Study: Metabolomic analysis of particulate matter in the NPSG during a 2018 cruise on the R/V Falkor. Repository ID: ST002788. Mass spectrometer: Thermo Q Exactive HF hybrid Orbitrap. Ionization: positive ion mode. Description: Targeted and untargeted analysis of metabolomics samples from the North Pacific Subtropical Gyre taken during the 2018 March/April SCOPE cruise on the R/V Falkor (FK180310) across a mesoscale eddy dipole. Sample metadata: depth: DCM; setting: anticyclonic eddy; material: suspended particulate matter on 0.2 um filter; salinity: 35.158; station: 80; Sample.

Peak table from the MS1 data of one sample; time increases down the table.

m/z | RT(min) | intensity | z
223.133 | 4.77 | 1.1e5 | -
204.079 | 4.79 | 9.0e4 | -
159.028 | 4.79 | 8.9e4 | -
334.259 | 4.79 | 6.1e4 | -
147.984 | 4.79 | 5.9e4 | -
142.123 | 4.79 | 4.9e4 | -
84.012 | 4.79 | 4.8e4 | -
239.128 | 4.81 | 1.6e5 | -
182.104 | 4.81 | 9.6e4 | -
313.164 | 4.81 | 8.6e4 | -
183.113 | 4.81 | 6.6e4 | -
101.108 | 4.81 | 5.8e4 | -
141.054 | 4.81 | 5.7e4 | -
142.086 | 4.81 | 5.7e4 | -
230.175 | 4.81 | 5.7e4 | -
372.238 | 4.81 | 5.5e4 | -
127.112 | 4.81 | 5.5e4 | -
492.281 | 4.81 | 5.4e4 | -
262.201 | 4.81 | 5.2e4 | -
228.098 | 4.82 | 1.6e5 | -
153.128 | 4.84 | 8.0e4 | -
113.054 | 4.84 | 5.6e4 | -
377.237 | 4.84 | 5.3e4 | -
390.285 | 4.85 | 5.8e4 | -
291.200 | 4.85 | 5.3e4 | -
153.102 | 4.85 | 5.1e4 | -
330.264 | 4.85 | 4.9e4 | -
82.538 | 4.87 | 7.8e4 | -
285.170 | 4.88 | 1.5e5 | -
106.066 | 4.90 | 5.9e4 | -
343.174 | 4.90 | 5.8e4 | -
73.532 | 4.90 | 5.5e4 | -
432.296 | 4.90 | 5.0e4 | -
379.216 | 4.90 | 4.8e4 | -
169.050 | 4.91 | 7.3e4 | -
317.160 | 4.91 | 6.1e4 | -
271.116 | 4.91 | 5.9e4 | -
152.082 | 4.91 | 5.6e4 | -
173.117 | 4.91 | 5.5e4 | -
232.191 | 4.91 | 5.1e4 | -
